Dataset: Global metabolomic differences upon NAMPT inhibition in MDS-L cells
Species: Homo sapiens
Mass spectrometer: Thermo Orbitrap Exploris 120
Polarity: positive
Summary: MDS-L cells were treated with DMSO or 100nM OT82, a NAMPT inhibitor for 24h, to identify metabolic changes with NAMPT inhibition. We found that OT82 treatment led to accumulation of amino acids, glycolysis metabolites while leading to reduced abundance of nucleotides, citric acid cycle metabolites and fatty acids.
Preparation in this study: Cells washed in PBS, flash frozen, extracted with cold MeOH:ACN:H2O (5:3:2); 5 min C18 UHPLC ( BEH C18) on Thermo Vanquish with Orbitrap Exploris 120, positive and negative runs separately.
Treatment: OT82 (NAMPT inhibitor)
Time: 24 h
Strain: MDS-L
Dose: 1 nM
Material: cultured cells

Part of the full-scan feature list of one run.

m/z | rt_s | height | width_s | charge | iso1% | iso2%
176.106 | 218 | 5.5e4 | 1 | - | - | -
70.065 | 218 | 4.1e4 | 4 | - | - | -
151.098 | 218 | 3.8e4 | 1 | - | - | -
82.053 | 218 | 3.8e4 | 2 | - | - | -
105.954 | 218 | 4.5e4 | 6 | - | - | -
781.188 | 218 | 4.6e4 | 4 | 1 | 58 | -
85.076 | 220 | 4.8e5 | 2 | - | - | -
83.061 | 220 | 3.4e5 | 2 | 1 | 4 | -
336.326 | 220 | 2.9e4 | 3 | - | - | -
123.079 | 220 | 2.5e5 | 1 | - | - | -
108.068 | 220 | 5.4e4 | 2 | - | - | -
110.522 | 221 | 3.6e4 | 3 | - | - | -
87.092 | 221 | 2.6e5 | 2 | - | - | -
97.076 | 221 | 1.0e5 | 3 | - | - | -
112.087 | 221 | 1.0e5 | 1 | - | - | -
113.108 | 221 | 9.9e4 | 2 | - | - | -
111.092 | 221 | 9.7e4 | 2 | - | - | -
95.061 | 221 | 5.5e4 | 2 | - | - | -
114.103 | 221 | 4.9e4 | 2 | - | - | -
96.068 | 221 | 4.6e4 | 2 | - | - | -
167.129 | 221 | 5.5e4 | 3 | - | - | -
80.037 | 223 | 2.1e5 | 9 | - | - | -
708.512 | 223 | 2.0e5 | 5 | 1 | 52 | 14
685.436 | 223 | 1.0e5 | 6 | 1 | 44 | -
110.522 | 224 | 4.1e4 | 3 | - | - | -
103.956 | 225 | 1.4e5 | 6 | - | - | -
123.079 | 225 | 4.0e5 | 1 | - | - | -
140.082 | 225 | 3.6e5 | 1 | - | - | -
101.071 | 225 | 3.1e5 | 3 | - | - | -
126.103 | 225 | 2.9e5 | 1 | - | - | -
111.092 | 225 | 2.6e5 | 1 | - | - | -
110.071 | 225 | 2.5e5 | 1 | - | - | -
163.098 | 225 | 2.4e5 | 2 | - | - | -
97.076 | 225 | 2.1e5 | 1 | - | - | -
112.087 | 225 | 1.8e5 | 1 | - | - | -
107.061 | 225 | 1.8e5 | 1 | - | - | -
113.108 | 225 | 1.7e5 | 1 | - | - | -
122.071 | 225 | 1.5e5 | 2 | - | - | -
98.071 | 225 | 1.5e5 | 1 | - | - | -
95.061 | 225 | 1.3e5 | 1 | - | - | -
153.113 | 225 | 1.3e5 | 2 | - | - | -
96.068 | 225 | 1.1e5 | 1 | - | - | -
125.071 | 225 | 1.1e5 | 2 | - | - | -
136.087 | 225 | 1.0e5 | 1 | - | - | -
108.068 | 225 | 9.9e4 | 1 | - | - | -
138.103 | 225 | 8.5e4 | 1 | - | - | -
167.129 | 225 | 7.6e4 | 1 | - | - | -
70.065 | 225 | 7.5e4 | 1 | - | - | -
101.035 | 225 | 7.2e4 | 1 | - | - | -
131.082 | 225 | 6.9e4 | 1 | - | - | -
129.066 | 225 | 6.0e4 | 1 | - | - | -
151.098 | 225 | 5.7e4 | 1 | - | - | -
101.108 | 225 | 5.6e4 | 1 | - | - | -
125.107 | 225 | 5.6e4 | 1 | - | - | -
148.087 | 225 | 5.6e4 | 1 | - | - | -
152.118 | 225 | 5.4e4 | 1 | - | - | -
72.081 | 225 | 5.3e4 | 4 | - | - | -
109.076 | 225 | 5.1e4 | 1 | - | - | -
120.056 | 225 | 4.3e4 | 1 | - | - | -
127.087 | 225 | 4.0e4 | 3 | - | - | -
243.942 | 225 | 1.6e5 | 2 | - | - | -
436.342 | 225 | 1.6e5 | 3 | 1 | 28 | -
174.128 | 225 | 1.3e5 | 14 | - | - | -
447.904 | 225 | 9.9e4 | 2 | - | - | -
379.917 | 225 | 9.4e4 | 2 | - | - | -
107.967 | 225 | 7.4e4 | 2 | - | - | -
110.522 | 225 | 6.6e4 | 2 | - | - | -
803.544 | 225 | 3.0e5 | 2 | 1 | 58 | 19
320.864 | 225 | 1.9e5 | 2 | - | - | -
388.851 | 225 | 1.8e5 | 2 | - | - | -
252.876 | 225 | 1.8e5 | 2 | - | - | -
184.889 | 225 | 1.7e5 | 2 | - | - | -
326.877 | 225 | 1.7e5 | 2 | - | - | -
217.105 | 225 | 1.7e5 | 4 | 1 | 8 | -
456.839 | 225 | 1.7e5 | 2 | - | - | -
524.826 | 225 | 1.4e5 | 1 | - | - | -
462.852 | 225 | 1.3e5 | 2 | - | - | -
454.293 | 225 | 1.0e5 | 3 | 1 | 34 | -
530.839 | 225 | 9.7e4 | 2 | - | - | -
515.892 | 225 | 7.8e4 | 2 | - | - | -
666.814 | 225 | 6.7e4 | 2 | - | - | -
311.929 | 225 | 6.0e4 | 2 | - | - | -
583.879 | 225 | 5.9e4 | 2 | - | - | -
598.827 | 225 | 5.7e4 | 2 | - | - | -
305.157 | 225 | 5.6e4 | 3 | - | - | -
298.882 | 225 | 5.4e4 | 2 | - | - | -
728.789 | 225 | 5.0e4 | 2 | - | - | -
772.526 | 225 | 4.7e4 | 2 | - | - | -
481.254 | 225 | 4.3e4 | 3 | - | - | -
175.954 | 225 | 3.5e4 | 2 | - | - | -
719.854 | 225 | 3.4e4 | 1 | - | - | -
253.876 | 225 | 3.0e4 | 1 | - | - | -
768.492 | 225 | 2.9e4 | 2 | - | - | -
230.894 | 225 | 2.9e4 | 1 | - | - | -
284.207 | 225 | 2.8e4 | 2 | - | - | -
267.978 | 225 | 2.8e4 | 2 | - | - | -
472.902 | 226 | 4.0e5 | 2 | 1 | 8 | -
69.045 | 226 | 1.9e5 | 4 | - | - | -
162.907 | 226 | 1.6e5 | 2 | - | - | -
393.298 | 226 | 1.6e5 | 2 | - | - | -
261.131 | 226 | 1.2e5 | 5 | - | - | -
158.096 | 226 | 1.1e5 | 96 | - | - | -
592.814 | 226 | 1.0e5 | 2 | - | - | -
660.802 | 226 | 7.0e4 | 1 | - | - | -
229.141 | 226 | 5.6e4 | 3 | - | - | -
796.777 | 226 | 4.2e4 | 2 | - | - | -
383.204 | 226 | 4.2e4 | 2 | - | - | -
734.802 | 226 | 3.5e4 | 2 | - | - | -
867.819 | 226 | 3.2e4 | 2 | - | - | -
349.183 | 226 | 3.2e4 | 2 | - | - | -
788.521 | 226 | 2.9e4 | 2 | - | - | -
216.923 | 226 | 5.0e5 | 3 | - | - | -
608.877 | 226 | 5.0e5 | 2 | 1 | 9 | -
420.885 | 226 | 3.2e5 | 2 | 1 | 7 | 33
488.873 | 226 | 2.9e5 | 2 | 1 | 7 | 29
352.898 | 226 | 2.6e5 | 2 | - | - | -
218.920 | 226 | 1.6e5 | 3 | - | - | -
676.865 | 226 | 1.5e5 | 2 | - | - | -
760.823 | 226 | 1.2e5 | 1 | - | - | -
880.827 | 226 | 1.0e5 | 2 | - | - | -
105.043 | 226 | 9.1e4 | 2 | - | - | -
791.845 | 226 | 8.3e4 | 1 | - | - | -
893.826 | 226 | 7.7e4 | 1 | - | - | -
948.814 | 226 | 7.5e4 | 1 | - | - | -
558.857 | 226 | 7.3e4 | 1 | - | - | -
896.797 | 226 | 7.2e4 | 1 | - | - | -
449.294 | 226 | 7.1e4 | 6 | - | - | -
284.910 | 226 | 6.7e4 | 3 | - | - | -
354.895 | 226 | 6.4e4 | 4 | - | - | -
927.821 | 226 | 6.4e4 | 1 | - | - | -
80.948 | 226 | 6.2e4 | 2 | - | - | -
365.194 | 226 | 4.7e4 | 2 | - | - | -
694.832 | 226 | 4.6e4 | 2 | - | - | -
812.839 | 226 | 4.6e4 | 2 | - | - | -
668.870 | 226 | 4.3e4 | 1 | - | - | -
906.826 | 226 | 4.6e5 | 1 | - | - | -
556.860 | 226 | 2.3e5 | 2 | - | - | -
872.832 | 226 | 1.9e5 | 1 | - | - | -
624.848 | 226 | 1.8e5 | 1 | - | - | -
744.852 | 226 | 1.8e5 | 2 | 1 | 13 | -
136.062 | 226 | 1.7e5 | 4 | - | - | -
692.835 | 226 | 1.7e5 | 2 | - | - | -
940.820 | 226 | 1.4e5 | 1 | - | - | -
974.814 | 226 | 1.4e5 | 1 | - | - | -
828.810 | 226 | 9.3e4 | 1 | - | - | -
589.853 | 226 | 9.2e4 | 1 | - | - | -
809.588 | 226 | 9.1e4 | 2 | - | - | -
86.097 | 226 | 8.3e4 | 3 | - | - | -
850.555 | 226 | 8.0e4 | 2 | 1 | 42 | -
568.894 | 226 | 7.3e4 | 1 | - | - | -
446.888 | 226 | 7.2e4 | 2 | - | - | -
859.832 | 226 | 6.8e4 | 1 | - | - | -
822.524 | 226 | 6.6e4 | 1 | - | - | -
768.553 | 226 | 6.5e4 | 2 | 1 | 54 | -
626.844 | 226 | 6.1e4 | 2 | - | - | -
725.532 | 226 | 5.8e4 | 2 | - | - | -
757.851 | 226 | 5.8e4 | 1 | - | - | -
793.544 | 226 | 5.6e4 | 2 | - | - | -
839.340 | 226 | 5.5e4 | 1 | - | - | -
225.135 | 226 | 5.2e4 | 1 | - | - | -
330.163 | 226 | 4.9e4 | 1 | - | - | -
805.346 | 226 | 4.6e4 | 1 | - | - | -
964.785 | 226 | 4.4e4 | 1 | - | - | -
747.513 | 226 | 4.3e4 | 2 | - | - | -
961.814 | 226 | 4.2e4 | 1 | - | - | -
799.831 | 226 | 3.9e4 | 1 | - | - | -
840.843 | 226 | 3.8e4 | 1 | - | - | -
752.559 | 226 | 3.7e4 | 2 | - | - | -
722.512 | 226 | 3.1e4 | 2 | - | - | -
831.572 | 226 | 3.0e4 | 2 | - | - | -
702.543 | 226 | 3.0e4 | 2 | - | - | -
187.126 | 226 | 2.9e4 | 2 | - | - | -
782.569 | 227 | 4.5e5 | 2 | - | - | -
194.118 | 227 | 3.6e5 | 1 | - | - | -
330.204 | 227 | 3.3e5 | 1 | - | - | -
248.164 | 227 | 3.0e5 | 1 | - | - | -
725.557 | 227 | 2.8e5 | 2 | 1 | 45 | -
88.112 | 227 | 2.4e5 | 3 | - | - | -
754.536 | 227 | 2.2e5 | 2 | 1 | 42 | -
413.885 | 227 | 2.1e5 | 2 | - | - | -
172.094 | 227 | 2.1e5 | 1 | - | - | -
345.898 | 227 | 1.8e5 | 2 | - | - | -
481.873 | 227 | 1.6e5 | 2 | - | - | -
242.925 | 227 | 1.5e5 | 3 | - | - | -
158.154 | 227 | 1.5e5 | 1 | - | - | -
277.910 | 227 | 1.4e5 | 2 | - | - | -
549.860 | 227 | 1.3e5 | 2 | - | - | -
780.552 | 227 | 1.1e5 | 2 | - | - | -
115.123 | 227 | 8.9e4 | 3 | - | - | -
106.086 | 227 | 7.2e4 | 1 | - | - | -
832.584 | 227 | 6.7e4 | 2 | - | - | -
344.289 | 227 | 6.3e4 | 1 | - | - | -
127.039 | 227 | 5.0e4 | 1 | - | - | -
123.964 | 227 | 4.5e5 | 1 | - | - | -
165.113 | 227 | 4.2e5 | 1 | - | - | -
353.220 | 227 | 3.6e5 | 1 | - | - | -
186.196 | 227 | 2.9e5 | 1 | - | - | -
289.177 | 227 | 2.9e5 | 1 | - | - | -
103.956 | 227 | 2.9e5 | 2 | - | - | -
128.144 | 227 | 2.1e5 | 1 | - | - | -
143.154 | 227 | 1.9e5 | 1 | - | - | -
158.165 | 227 | 1.8e5 | 1 | - | - | -
440.869 | 227 | 1.6e5 | 1 | - | - | -
288.193 | 227 | 1.5e5 | 1 | - | - | -
105.954 | 227 | 1.4e5 | 2 | - | - | -
73.088 | 227 | 1.1e5 | 1 | - | - | -
209.946 | 227 | 2.0e5 | 3 | - | - | -
429.240 | 227 | 1.5e5 | 4 | - | - | -
114.526 | 227 | 4.9e5 | 2 | - | - | -
311.896 | 227 | 4.8e5 | 1 | - | - | -
145.981 | 227 | 4.7e5 | 2 | - | - | -
354.932 | 227 | 4.7e5 | 3 | - | - | -
142.984 | 227 | 4.7e5 | 2 | - | - | -
336.908 | 227 | 4.2e5 | 1 | - | - | -
333.914 | 227 | 4.0e5 | 1 | - | - | -
224.989 | 227 | 3.8e5 | 6 | - | - | -
315.929 | 227 | 3.6e5 | 2 | - | - | -
93.503 | 227 | 3.4e5 | 2 | - | - | -
357.877 | 227 | 3.4e5 | 1 | - | - | -
304.922 | 227 | 3.1e5 | 1 | - | - | -
309.895 | 227 | 3.1e5 | 1 | - | - | -
306.917 | 227 | 2.9e5 | 1 | - | - | -
118.028 | 227 | 2.9e5 | 2 | - | - | -
147.952 | 227 | 2.8e5 | 1 | - | - | -
114.518 | 227 | 2.8e5 | 2 | - | - | -
213.010 | 227 | 2.3e5 | 2 | - | - | -
317.925 | 227 | 2.0e5 | 1 | - | - | -
174.957 | 227 | 1.8e5 | 2 | - | - | -
390.728 | 227 | 1.5e5 | 2 | - | - | -
94.546 | 228 | 4.9e5 | 4 | - | - | -
286.892 | 228 | 4.8e5 | 2 | - | - | -
114.558 | 228 | 4.8e5 | 1 | - | - | -
169.984 | 228 | 4.4e5 | 2 | - | - | -
290.887 | 228 | 4.4e5 | 1 | - | - | -
786.602 | 228 | 4.3e5 | 4 | 1 | 70 | -
327.918 | 228 | 4.1e5 | 1 | - | - | -
92.004 | 228 | 4.0e5 | 1 | - | - | -
134.530 | 228 | 3.9e5 | 2 | - | - | -
102.553 | 228 | 3.9e5 | 2 | - | - | -
326.920 | 228 | 3.8e5 | 1 | - | - | -
142.959 | 228 | 3.7e5 | 3 | - | - | -
733.558 | 228 | 3.6e5 | 4 | - | - | -
160.984 | 228 | 3.5e5 | 2 | - | - | -
273.917 | 228 | 3.3e5 | 1 | - | - | -
116.972 | 228 | 3.0e5 | 2 | - | - | -
206.020 | 228 | 3.0e5 | 1 | - | - | -
331.914 | 228 | 2.9e5 | 2 | - | - | -
124.964 | 228 | 2.9e5 | 2 | - | - | -
113.515 | 228 | 2.9e5 | 1 | - | - | -
187.995 | 228 | 2.9e5 | 1 | - | - | -
135.970 | 228 | 2.8e5 | 2 | - | - | -
285.894 | 228 | 2.7e5 | 2 | - | - | -
265.132 | 228 | 2.6e5 | 1 | - | - | -
100.957 | 228 | 2.6e5 | 2 | - | - | -
478.329 | 228 | 2.5e5 | 2 | - | - | -
101.009 | 228 | 2.5e5 | 1 | - | - | -
210.013 | 228 | 2.3e5 | 2 | - | - | -
128.019 | 228 | 2.3e5 | 2 | - | - | -
178.982 | 228 | 2.2e5 | 2 | - | - | -
125.536 | 228 | 1.9e5 | 2 | - | - | -
133.030 | 228 | 1.9e5 | 2 | - | - | -
724.528 | 228 | 1.8e5 | 4 | - | - | -
432.764 | 228 | 1.7e5 | 2 | - | - | -
83.038 | 228 | 4.5e5 | 2 | - | - | -
400.748 | 228 | 4.1e5 | 2 | - | - | -
406.748 | 228 | 4.1e5 | 3 | - | - | -
131.022 | 228 | 4.0e5 | 1 | - | - | -
421.278 | 228 | 3.2e5 | 1 | - | - | -
312.943 | 228 | 2.7e5 | 1 | - | - | -
190.489 | 228 | 2.7e5 | 2 | - | - | -
129.536 | 228 | 2.7e5 | 5 | - | - | -
203.022 | 228 | 2.6e5 | 3 | - | - | -
271.894 | 228 | 2.5e5 | 2 | - | - | -
88.004 | 228 | 2.3e5 | 2 | - | - | -
746.570 | 228 | 2.3e5 | 2 | - | - | -
153.959 | 228 | 2.2e5 | 1 | - | - | -
129.524 | 228 | 2.2e5 | 2 | - | - | -
177.981 | 228 | 2.1e5 | 1 | - | - | -
120.527 | 228 | 2.0e5 | 1 | - | - | -
107.518 | 228 | 1.8e5 | 1 | - | - | -
389.727 | 228 | 1.7e5 | 1 | - | - | -
224.012 | 228 | 4.7e5 | 3 | - | - | -
104.031 | 228 | 4.3e5 | 3 | - | - | -
154.486 | 228 | 4.1e5 | 1 | - | - | -
82.022 | 228 | 3.5e5 | 2 | - | - | -
163.984 | 228 | 3.3e5 | 5 | - | - | -
130.035 | 228 | 3.3e5 | 2 | - | - | -
431.756 | 228 | 3.1e5 | 2 | - | - | -
70.991 | 228 | 2.8e5 | 3 | - | - | -
79.018 | 228 | 2.8e5 | 2 | - | - | -
139.018 | 228 | 2.6e5 | 1 | - | - | -
104.542 | 228 | 2.4e5 | 1 | - | - | -
783.572 | 228 | 2.3e5 | 4 | - | - | -
399.265 | 228 | 2.3e5 | 1 | - | - | -
412.777 | 228 | 2.2e5 | 2 | - | - | -
134.032 | 228 | 2.0e5 | 1 | - | - | -
74.531 | 228 | 1.9e5 | 2 | - | - | -
706.539 | 228 | 1.8e5 | 2 | - | - | -
402.735 | 228 | 1.6e5 | 2 | - | - | -
119.514 | 228 | 4.5e5 | 7 | - | - | -
758.570 | 228 | 4.2e5 | 4 | - | - | -
371.264 | 228 | 3.0e5 | 2 | 2 | 74 | -
131.035 | 228 | 3.0e5 | 1 | - | - | -
313.929 | 228 | 2.6e5 | 4 | - | - | -
120.013 | 228 | 2.4e5 | 2 | - | - | -
137.964 | 228 | 2.2e5 | 2 | - | - | -
410.751 | 228 | 1.4e5 | 1 | - | - | -
196.994 | 229 | 4.2e5 | 5 | - | - | -
191.001 | 229 | 2.8e5 | 4 | - | - | -
157.974 | 229 | 2.8e5 | 3 | - | - | -
213.946 | 229 | 2.4e5 | 5 | - | - | -
193.999 | 229 | 2.2e5 | 2 | - | - | -
115.016 | 229 | 2.1e5 | 2 | - | - | -
224.992 | 229 | 2.0e5 | 9 | - | - | -
157.994 | 229 | 1.9e5 | 2 | - | - | -
129.979 | 229 | 1.8e5 | 2 | - | - | -
290.913 | 229 | 1.7e5 | 1 | - | - | -
237.020 | 229 | 1.6e5 | 1 | - | - | -
810.602 | 229 | 1.6e5 | 3 | - | - | -
394.242 | 229 | 4.0e5 | 3 | - | - | -
875.917 | 229 | 3.6e5 | 3 | - | - | -
117.026 | 229 | 3.5e5 | 5 | - | - | -
352.291 | 229 | 2.7e5 | 4 | - | - | -
127.972 | 229 | 3.9e5 | 5 | - | - | -
161.494 | 229 | 3.9e5 | 2 | - | - | -
193.504 | 229 | 2.2e5 | 5 | - | - | -
181.996 | 230 | 3.6e5 | 5 | - | - | -
131.035 | 230 | 3.6e5 | 5 | - | - | -
131.023 | 230 | 3.3e5 | 5 | - | - | -
114.021 | 230 | 3.0e5 | 5 | - | - | -
150.988 | 230 | 2.5e5 | 3 | - | - | -
876.118 | 230 | 2.4e5 | 4 | - | - | -
196.997 | 230 | 1.9e5 | 4 | - | - | -
119.029 | 230 | 3.0e5 | 6 | - | - | -
166.004 | 230 | 2.6e5 | 5 | - | - | -
117.024 | 230 | 4.8e5 | 3 | - | - | -
119.515 | 230 | 3.1e5 | 5 | - | - | -
140.981 | 230 | 2.2e5 | 4 | - | - | -
117.028 | 230 | 1.4e5 | 2 | - | - | -
96.011 | 230 | 2.7e5 | 7 | - | - | -
139.041 | 231 | 2.4e5 | 6 | - | - | -
150.014 | 231 | 3.6e5 | 12 | - | - | -
139.018 | 231 | 1.6e5 | 4 | - | - | -
120.526 | 232 | 1.8e5 | 6 | - | - | -
121.966 | 232 | 2.7e5 | 4 | - | - | -
145.986 | 232 | 2.3e5 | 3 | - | - | -
123.964 | 232 | 1.9e5 | 2 | - | - | -
173.030 | 233 | 5.1e5 | 14 | - | - | -
132.004 | 233 | 2.5e5 | 10 | - | - | -
174.957 | 233 | 1.7e5 | 8 | - | - | -
113.528 | 234 | 1.5e5 | 3 | - | - | -
84.081 | 234 | 1.3e5 | 2 | - | - | -
123.040 | 234 | 1.7e5 | 9 | - | - | -
201.976 | 234 | 1.6e5 | 4 | - | - | -
165.983 | 235 | 4.0e5 | 10 | - | - | -
93.004 | 235 | 3.4e5 | 7 | - | - | -
114.517 | 235 | 2.7e5 | 4 | - | - | -
98.984 | 235 | 2.2e5 | 8 | - | - | -
284.911 | 235 | 3.8e5 | 5 | - | - | -
286.906 | 235 | 1.9e5 | 4 | - | - | -
829.629 | 235 | 1.7e5 | 2 | - | - | -
94.003 | 235 | 1.7e5 | 9 | - | - | -
199.029 | 235 | 1.6e5 | 10 | - | - | -
101.012 | 235 | 1.7e5 | 1 | - | - | -
249.913 | 235 | 1.7e5 | 6 | - | - | -
714.559 | 235 | 1.2e5 | 5 | - | - | -
950.329 | 236 | 1.7e5 | 2 | - | - | -
845.224 | 236 | 1.6e5 | 2 | - | - | -
354.841 | 236 | 1.6e5 | 5 | - | - | -
266.938 | 236 | 1.5e5 | 4 | - | - | -
114.961 | 236 | 1.1e5 | 3 | - | - | -
137.964 | 236 | 8.8e4 | 4 | - | - | -
118.017 | 236 | 1.8e5 | 2 | - | - | -
199.975 | 236 | 1.7e5 | 8 | - | - | -
239.889 | 236 | 1.2e5 | 6 | - | - | -
281.914 | 236 | 1.1e5 | 4 | - | - | -
138.495 | 237 | 1.6e5 | 11 | - | - | -
69.994 | 237 | 1.3e5 | 3 | - | - | -
84.045 | 237 | 1.2e5 | 5 | - | - | -
102.055 | 237 | 9.5e4 | 3 | - | - | -
242.884 | 237 | 1.9e5 | 6 | - | - | -
211.941 | 237 | 1.6e5 | 9 | - | - | -
129.536 | 237 | 1.5e5 | 8 | - | - | -
67.996 | 237 | 1.4e5 | 2 | - | - | -
149.940 | 237 | 1.2e5 | 4 | - | - | -
283.910 | 237 | 4.8e5 | 8 | - | - | -
145.035 | 237 | 3.5e5 | 31 | - | - | -
254.915 | 237 | 1.9e5 | 7 | - | - | -
83.536 | 237 | 1.8e5 | 7 | - | - | -
213.983 | 237 | 1.5e5 | 10 | - | - | -
136.062 | 237 | 1.3e5 | 6 | - | - | -
144.066 | 237 | 1.2e5 | 5 | - | - | -
260.895 | 237 | 1.2e5 | 6 | - | - | -
193.999 | 237 | 1.0e5 | 2 | - | - | -
131.930 | 237 | 2.6e5 | 9 | - | - | -
78.999 | 237 | 1.9e5 | 8 | - | - | -
709.935 | 237 | 1.7e5 | 1 | - | - | -
83.038 | 237 | 1.6e5 | 12 | - | - | -
280.915 | 238 | 4.8e5 | 6 | - | - | -
110.009 | 238 | 1.8e5 | 7 | - | - | -
